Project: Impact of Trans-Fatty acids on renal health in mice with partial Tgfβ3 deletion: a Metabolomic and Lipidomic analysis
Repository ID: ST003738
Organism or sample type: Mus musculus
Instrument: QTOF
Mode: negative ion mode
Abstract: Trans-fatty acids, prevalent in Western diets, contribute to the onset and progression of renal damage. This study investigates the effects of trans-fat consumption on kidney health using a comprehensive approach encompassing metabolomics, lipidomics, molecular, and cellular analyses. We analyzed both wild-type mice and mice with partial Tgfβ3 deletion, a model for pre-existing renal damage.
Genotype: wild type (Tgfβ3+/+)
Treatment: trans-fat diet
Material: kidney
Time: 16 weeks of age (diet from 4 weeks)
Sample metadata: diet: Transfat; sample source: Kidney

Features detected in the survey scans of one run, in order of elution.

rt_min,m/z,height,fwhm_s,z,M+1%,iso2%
23.15,228.990,3.5e3,162,-,-,-
23.15,355.028,1.3e3,71,-,-,-
23.15,336.859,9.3e2,7,-,-,-
23.17,374.955,1.2e3,65,-,-,-
23.19,103.950,1.4e3,147,-,-,-
23.19,232.892,1.0e3,41,-,-,-
23.20,105.014,1.0e3,17,-,-,-
23.22,203.943,1.2e3,13,-,-,-
23.22,372.974,1.1e3,36,-,-,-
23.24,95.952,1.2e3,136,-,-,-
23.25,188.941,1.5e3,11,-,-,-
23.25,148.955,1.1e3,16,-,-,-
23.27,459.001,1.0e3,85,-,-,-
23.27,185.925,9.7e2,48,-,-,-
23.29,373.954,3.3e3,81,-,-,-
23.29,180.903,2.4e3,9,-,-,-
23.29,236.949,1.0e3,15,-,-,-
23.29,291.885,9.8e2,20,-,-,-
23.30,295.991,1.0e3,14,-,-,-
23.30,592.836,9.8e2,39,-,-,-
23.32,118.943,1.1e3,91,-,-,-
23.32,336.877,1.0e3,27,-,-,-
23.34,181.992,1.5e3,136,-,-,-
23.35,336.873,1.1e3,7,-,-,-
23.35,213.916,9.8e2,17,-,-,-
23.37,180.899,2.3e3,26,-,-,-
23.37,148.917,1.4e3,536,-,-,-
23.37,390.875,9.7e2,37,-,-,-
23.40,447.974,1.1e3,78,-,-,-
23.40,353.856,9.1e2,16,-,-,-
23.42,180.914,1.6e3,26,-,-,-
23.42,105.014,1.0e3,7,-,-,-
23.44,246.937,9.1e2,8,-,-,-
23.49,256.935,9.6e2,44,-,-,-
23.49,642.961,9.3e2,106,-,-,-
23.49,233.945,9.3e2,16,-,-,-
23.50,188.945,1.6e3,15,-,-,-
23.54,170.912,9.6e2,40,-,-,-
23.57,666.837,1.1e3,426,-,-,-
23.57,250.983,1.1e3,23,-,-,-
23.59,143.937,1.3e3,99,-,-,-
23.62,265.971,1.3e3,60,-,-,-
23.62,84.940,9.1e2,9,-,-,-
23.64,336.858,1.0e3,12,-,-,-
23.64,340.204,9.7e2,59,-,-,-
23.67,854.968,1.1e3,326,-,-,-
23.67,236.928,1.0e3,74,-,-,-
23.70,219.951,1.1e3,14,-,-,-
23.70,191.001,9.4e2,24,-,-,-
23.70,147.893,9.2e2,14,-,-,-
23.74,188.944,1.5e3,14,-,-,-
23.74,178.977,1.1e3,10,-,-,-
23.74,416.847,9.9e2,14,-,-,-
23.75,144.923,9.7e2,45,-,-,-
23.77,180.903,2.3e3,24,-,-,-
23.79,272.959,1.0e3,29,-,-,-
23.84,846.957,9.5e2,176,-,-,-
23.87,188.944,1.4e3,5,-,-,-
23.89,233.944,9.5e2,21,-,-,-
23.89,367.903,9.4e2,45,-,-,-
23.92,336.871,1.1e3,20,-,-,-
24.04,207.921,1.2e3,201,-,-,-
24.05,305.861,1.1e3,20,-,-,-
24.05,158.000,9.7e2,26,-,-,-
24.07,330.897,1.3e3,225,-,-,-
24.07,796.960,9.3e2,183,-,-,-
24.09,180.974,4.1e3,5,-,-,-
24.09,178.977,1.1e3,16,-,-,-
24.10,151.897,1.1e3,18,-,-,-
24.10,384.863,9.5e2,13,-,-,-
24.19,57.951,2.3e3,598,-,-,-
24.19,188.947,1.5e3,6,-,-,-
24.19,324.886,1.4e3,33,-,-,-
24.19,336.871,1.1e3,10,-,-,-
24.19,274.864,9.3e2,12,-,-,-
24.20,310.931,3.9e3,726,-,-,-
24.20,489.830,9.8e2,7,-,-,-
24.20,184.919,9.6e2,128,-,-,-
24.20,150.961,9.2e2,29,-,-,-
24.24,340.858,1.2e3,306,-,-,-
24.24,628.964,9.2e2,11,-,-,-
24.27,180.901,2.5e3,44,-,-,-
24.27,160.976,2.0e3,13,-,-,-
24.27,225.897,9.9e2,29,-,-,-
24.29,188.943,1.4e3,8,-,-,-
24.29,260.916,1.3e3,103,-,-,-
24.32,650.865,1.3e3,258,-,-,-
24.32,321.895,9.1e2,6,-,-,-
24.34,105.014,1.1e3,61,-,-,-
24.34,144.923,1.0e3,34,-,-,-
24.34,141.889,1.0e3,116,-,-,-
24.35,731.957,2.1e3,637,-,-,-
24.37,151.896,1.3e3,67,-,-,-
24.39,103.950,1.2e3,49,-,-,-
24.40,178.977,1.0e3,16,-,-,-
24.42,458.864,1.2e3,74,-,-,-
24.42,327.184,1.1e3,14,-,-,-
24.42,310.963,1.0e3,12,-,-,-
24.44,233.935,9.7e2,6,-,-,-
24.45,324.885,1.4e3,10,-,-,-
24.47,862.685,1.2e3,9,1,83,-
24.47,340.204,1.2e3,196,-,-,-
24.49,180.914,1.7e3,9,-,-,-
24.50,233.938,1.0e3,10,-,-,-
24.50,178.912,9.1e2,38,-,-,-
24.52,188.947,1.5e3,30,-,-,-
24.52,291.884,1.1e3,70,-,-,-
24.52,1049.934,1.0e3,190,-,-,-
24.54,188.943,1.4e3,10,-,-,-
24.54,219.951,1.1e3,10,-,-,-
24.55,148.953,1.3e3,68,-,-,-
24.55,225.897,9.1e2,6,-,-,-
24.57,398.885,1.4e3,327,-,-,-
24.57,512.969,1.2e3,200,-,-,-
24.59,1030.933,1.1e3,681,-,-,-
24.60,165.979,9.6e2,96,-,-,-
24.64,219.966,1.3e3,113,-,-,-
24.64,290.935,1.1e3,37,-,-,-
24.64,476.830,9.3e2,21,-,-,-
24.65,392.880,9.1e2,58,-,-,-
24.67,299.934,1.0e3,32,-,-,-
24.69,131.968,9.7e2,42,-,-,-
24.74,324.887,1.5e3,63,-,-,-
24.74,372.899,9.6e2,7,-,-,-
24.74,233.945,9.4e2,12,-,-,-
24.75,385.981,1.3e3,68,-,-,-
24.75,370.002,1.1e3,50,-,-,-
24.77,180.903,2.6e3,24,-,-,-
24.77,222.950,1.4e3,231,-,-,-
24.77,328.955,1.1e3,14,-,-,-
24.82,582.879,1.6e3,580,-,-,-
24.82,305.863,9.3e2,41,-,-,-
24.84,274.863,1.1e3,19,-,-,-
24.84,344.864,9.3e2,21,-,-,-
24.85,269.131,1.2e3,333,-,-,-
24.85,256.893,1.1e3,33,-,-,-
24.85,505.803,9.2e2,27,-,-,-
24.87,322.888,2.2e3,655,-,-,-
24.89,178.978,1.1e3,14,-,-,-
24.89,578.968,1.1e3,128,-,-,-
24.89,376.927,1.1e3,244,-,-,-
24.89,336.877,9.4e2,11,-,-,-
24.90,397.227,1.0e3,63,-,-,-
24.92,507.875,9.5e2,26,-,-,-
24.94,152.899,1.2e3,57,-,-,-
24.94,576.862,1.1e3,166,-,-,-
24.94,904.965,1.1e3,215,-,-,-
24.95,180.913,1.6e3,15,-,-,-
24.95,188.943,1.6e3,19,-,-,-
24.95,254.986,1.0e3,8,-,-,-
24.97,150.961,9.6e2,50,-,-,-
24.99,170.912,1.3e3,97,-,-,-
25.05,291.885,9.7e2,38,-,-,-
25.07,328.955,9.4e2,9,-,-,-
25.09,272.959,9.5e2,11,-,-,-
25.09,265.971,9.5e2,13,-,-,-
25.10,375.951,1.1e3,9,-,-,-
25.10,606.038,9.7e2,10,-,-,-
25.12,188.947,1.6e3,23,-,-,-
25.14,180.900,2.2e3,13,-,-,-
25.14,143.936,1.1e3,8,-,-,-
25.15,180.913,1.4e3,13,-,-,-
25.15,148.951,1.0e3,4,-,-,-
25.15,342.852,9.4e2,12,-,-,-
25.17,178.952,1.5e3,319,-,-,-
25.17,336.873,1.1e3,6,-,-,-
25.17,154.992,9.6e2,10,-,-,-
25.19,514.892,1.7e3,515,-,-,-
25.19,393.172,1.7e3,704,-,-,-
25.19,196.920,1.2e3,335,-,-,-
25.20,219.951,1.4e3,21,-,-,-
25.20,912.937,9.5e2,176,-,-,-
25.22,226.966,3.3e3,723,-,-,-
25.22,188.933,1.3e3,10,-,-,-
25.24,236.928,1.1e3,70,-,-,-
25.24,117.936,1.1e3,149,-,-,-
25.25,86.977,1.6e3,293,-,-,-
25.25,746.963,1.0e3,54,-,-,-
25.27,656.883,1.1e3,266,-,-,-
25.27,327.183,1.0e3,16,-,-,-
25.30,157.931,1.3e3,355,-,-,-
25.32,294.953,2.2e3,672,-,-,-
25.32,148.951,1.1e3,49,-,-,-
25.32,321.895,9.7e2,39,-,-,-
25.37,180.913,1.5e3,17,-,-,-
25.37,476.832,9.7e2,26,-,-,-
25.37,309.860,9.3e2,83,-,-,-
25.40,931.942,9.3e2,36,-,-,-
25.44,299.934,1.1e3,16,-,-,-
25.47,256.893,9.4e2,53,-,-,-
25.49,160.976,2.3e3,12,-,-,-
25.49,628.964,9.8e2,123,-,-,-
25.54,61.989,1.5e3,286,-,-,-
25.55,305.915,1.1e3,81,-,-,-
25.55,462.972,9.7e2,41,-,-,-
25.55,392.880,9.4e2,42,-,-,-
25.57,178.992,1.1e3,37,-,-,-
25.57,327.184,9.7e2,51,-,-,-
25.57,165.979,9.4e2,24,-,-,-
25.59,160.976,2.2e3,10,-,-,-
25.59,152.900,1.3e3,117,-,-,-
25.59,500.976,1.1e3,210,-,-,-
25.59,974.935,1.0e3,409,-,-,-
25.60,143.938,1.5e3,91,-,-,-
25.60,644.850,1.1e3,377,-,-,-
25.60,734.822,1.0e3,25,-,-,-
25.60,236.947,9.9e2,27,-,-,-
25.60,539.896,9.8e2,262,-,-,-
25.60,924.940,9.2e2,295,-,-,-
25.62,137.900,1.6e3,243,-,-,-
25.62,303.883,9.2e2,29,-,-,-
25.64,336.859,1.5e3,12,-,-,-
25.64,250.145,1.2e3,234,-,-,-
25.64,131.968,9.9e2,60,-,-,-
25.64,113.942,9.4e2,11,-,-,-
25.70,366.905,1.3e3,193,-,-,-
25.70,250.981,1.1e3,24,-,-,-
25.72,129.976,2.0e3,701,-,-,-
25.74,562.963,1.4e3,211,-,-,-
25.74,439.889,1.3e3,482,-,-,-
25.74,103.950,1.2e3,121,-,-,-
25.74,233.944,1.1e3,14,-,-,-
25.74,254.930,1.0e3,28,-,-,-
25.74,458.863,1.0e3,103,-,-,-
25.75,378.918,3.3e3,718,-,-,-
25.75,1144.925,1.7e3,213,-,-,-
25.75,704.976,9.3e2,15,-,-,-
25.77,422.971,9.6e2,47,-,-,-
25.77,134.960,9.5e2,10,-,-,-
25.80,324.889,1.3e3,20,-,-,-
25.82,373.954,1.7e3,14,-,-,-
25.82,233.930,1.1e3,15,-,-,-
25.84,188.933,1.3e3,13,-,-,-
25.84,390.875,9.3e2,39,-,-,-
25.85,180.899,2.2e3,12,-,-,-
25.85,147.894,9.9e2,154,-,-,-
25.85,874.943,9.5e2,153,-,-,-
25.87,178.978,1.5e3,23,-,-,-
25.87,217.952,1.2e3,243,-,-,-
25.87,740.960,1.1e3,151,-,-,-
25.89,264.999,9.7e2,27,-,-,-
25.89,236.949,9.7e2,19,-,-,-
25.92,336.862,1.4e3,18,-,-,-
25.92,306.913,1.4e3,374,-,-,-
25.92,97.946,1.2e3,191,-,-,-
25.94,812.943,1.3e3,218,-,-,-
25.94,950.945,1.2e3,725,-,-,-
25.94,824.948,9.7e2,235,-,-,-
25.95,98.939,1.8e3,476,-,-,-
25.95,191.931,9.9e2,9,-,-,-
25.95,1024.944,9.1e2,9,-,-,-
25.97,324.887,1.7e3,76,-,-,-
25.97,612.958,1.4e3,207,-,-,-
25.97,182.898,1.3e3,550,-,-,-
25.97,266.151,1.2e3,210,-,-,-
25.97,862.940,1.2e3,198,-,-,-
25.97,248.937,1.0e3,73,-,-,-
25.99,592.835,1.2e3,150,-,-,-
25.99,134.988,1.2e3,239,-,-,-
25.99,181.992,1.2e3,294,-,-,-
25.99,104.956,1.2e3,9,-,-,-
25.99,118.897,1.1e3,16,-,-,-
25.99,131.968,1.1e3,30,-,-,-
26.00,180.902,2.8e3,20,-,-,-
26.00,642.961,1.1e3,159,-,-,-
26.00,305.861,9.9e2,25,-,-,-
26.00,774.951,9.8e2,252,-,-,-
26.00,464.877,9.8e2,32,-,-,-
26.00,294.885,9.5e2,44,-,-,-
26.02,690.963,9.2e2,37,-,-,-
26.04,148.954,1.1e3,11,-,-,-
26.05,446.905,1.9e3,672,-,-,-
26.07,151.895,1.2e3,76,-,-,-
26.07,303.883,9.3e2,47,-,-,-
26.10,900.949,1.4e3,382,-,-,-
26.10,233.939,1.0e3,19,-,-,-
26.15,188.943,1.3e3,9,-,-,-
26.15,482.814,9.5e2,46,-,-,-
26.17,336.878,1.1e3,16,-,-,-
26.19,191.930,1.5e3,34,-,-,-
26.19,97.946,1.1e3,16,-,-,-
26.20,219.950,1.0e3,5,-,-,-
26.20,374.953,9.5e2,6,-,-,-
26.22,158.939,1.2e3,499,-,-,-
26.22,328.955,9.5e2,15,-,-,-
26.24,385.981,1.3e3,15,-,-,-
26.24,507.874,9.4e2,57,-,-,-
26.24,728.957,9.3e2,31,-,-,-
26.27,135.904,4.0e3,561,-,-,-
26.27,118.980,1.7e3,376,-,-,-
26.27,370.002,1.1e3,7,-,-,-
26.29,293.987,1.0e3,39,-,-,-
26.29,310.962,9.4e2,47,-,-,-
26.30,336.859,1.3e3,13,-,-,-
26.30,290.934,1.1e3,92,-,-,-
26.30,746.964,9.7e2,38,-,-,-
26.32,188.947,1.9e3,32,-,-,-
26.32,724.955,9.8e2,107,-,-,-
26.34,178.977,1.5e3,43,-,-,-
26.34,136.894,9.7e2,21,-,-,-
26.35,180.914,1.4e3,9,-,-,-
26.35,92.903,1.3e3,284,-,-,-
26.37,105.014,1.4e3,139,-,-,-
26.37,804.971,1.0e3,30,-,-,-
26.39,188.933,1.4e3,9,-,-,-
26.39,674.959,1.1e3,56,-,-,-
26.40,188.943,1.8e3,16,-,-,-
26.42,143.938,1.3e3,34,-,-,-
26.42,95.953,1.2e3,181,-,-,-
26.44,309.860,9.1e2,45,-,-,-
26.45,297.901,9.2e2,40,-,-,-
26.47,1038.927,9.4e2,9,-,-,-
26.49,422.971,9.5e2,67,-,-,-
26.50,203.941,1.7e3,312,-,-,-
26.50,524.974,1.0e3,154,-,-,-
26.52,262.911,9.5e2,83,-,-,-
26.55,299.934,1.1e3,69,-,-,-
26.57,136.894,1.0e3,10,-,-,-
26.59,233.931,1.0e3,12,-,-,-
26.59,265.971,9.9e2,31,-,-,-
26.59,178.993,9.7e2,21,-,-,-
26.59,680.056,9.1e2,9,-,-,-
26.60,321.895,9.2e2,64,-,-,-
26.62,260.916,1.5e3,123,-,-,-
26.62,219.965,1.1e3,32,-,-,-
26.62,256.893,1.0e3,46,-,-,-
26.62,229.917,9.7e2,46,-,-,-
26.64,160.976,2.3e3,15,-,-,-
26.64,373.954,2.1e3,16,1,36,54
26.65,207.920,9.3e2,32,-,-,-
26.67,846.957,9.5e2,45,-,-,-
26.67,305.861,9.2e2,14,-,-,-
26.69,131.968,1.0e3,25,-,-,-
26.70,174.908,1.2e3,332,-,-,-
26.70,221.024,1.1e3,65,-,-,-
26.70,178.912,1.1e3,5,-,-,-
26.70,606.038,1.0e3,19,-,-,-
26.72,290.934,9.7e2,33,-,-,-
26.75,248.937,9.3e2,47,-,-,-
26.77,392.878,9.1e2,7,-,-,-
26.79,93.910,3.7e3,492,-,-,-
26.79,219.953,1.2e3,5,-,-,-
26.79,372.974,1.1e3,56,-,-,-
26.79,246.936,1.0e3,109,-,-,-
26.79,128.997,9.4e2,10,-,-,-
26.79,350.860,9.4e2,26,-,-,-
26.80,199.900,1.4e3,216,-,-,-
26.80,128.933,1.3e3,485,-,-,-
26.80,728.808,1.0e3,262,-,-,-
26.82,188.943,1.4e3,7,-,-,-
26.82,530.866,1.3e3,393,-,-,-
26.84,188.933,1.6e3,26,-,-,-
26.84,806.982,1.1e3,164,-,-,-
26.84,642.960,1.1e3,26,-,-,-
26.84,411.881,9.7e2,26,-,-,-
26.84,104.956,9.5e2,22,-,-,-
26.85,178.992,9.2e2,15,-,-,-
26.87,308.907,1.0e3,221,-,-,-
26.89,134.960,1.1e3,12,-,-,-
26.90,116.986,1.8e3,343,-,-,-
26.90,931.942,9.8e2,123,-,-,-
26.92,217.952,1.2e3,96,-,-,-
26.92,578.968,9.4e2,38,-,-,-
26.94,129.867,2.1e3,468,-,-,-
26.94,268.897,1.1e3,577,-,-,-
26.97,94.918,2.1e3,260,-,-,-
26.99,178.977,1.4e3,37,-,-,-
26.99,472.836,9.2e2,69,-,-,-
27.00,191.931,1.3e3,29,-,-,-
27.00,372.973,9.3e2,16,-,-,-
27.00,796.960,9.1e2,47,-,-,-
27.02,148.953,1.4e3,59,-,-,-
27.02,309.860,9.6e2,44,-,-,-
27.04,99.945,2.1e3,629,-,-,-
27.05,528.972,1.2e3,142,-,-,-
27.05,170.912,1.1e3,86,-,-,-
27.07,173.909,1.2e3,229,-,-,-
27.09,222.950,1.4e3,106,-,-,-
27.09,236.928,1.3e3,97,-,-,-
27.09,117.936,1.0e3,94,-,-,-
27.10,179.903,1.1e3,52,-,-,-
27.10,305.915,1.0e3,31,-,-,-
27.10,165.979,9.4e2,7,-,-,-
27.10,104.958,9.3e2,14,-,-,-
27.12,90.905,2.5e3,350,-,-,-
27.12,141.889,1.0e3,62,-,-,-
27.14,443.830,1.8e3,697,-,-,-
27.14,131.969,9.3e2,10,-,-,-
27.15,180.902,2.7e3,44,-,-,-
27.15,188.947,1.6e3,26,-,-,-
27.17,196.921,1.3e3,131,-,-,-
27.17,272.960,9.3e2,32,-,-,-
27.19,324.886,1.6e3,27,-,-,-
27.19,248.885,1.0e3,11,-,-,-
27.20,896.954,9.3e2,48,-,-,-
27.22,250.982,1.0e3,16,-,-,-
27.25,288.936,3.8e3,664,-,-,-
27.25,97.946,9.5e2,36,-,-,-
27.25,274.863,9.3e2,22,-,-,-
27.27,166.865,9.4e2,12,-,-,-
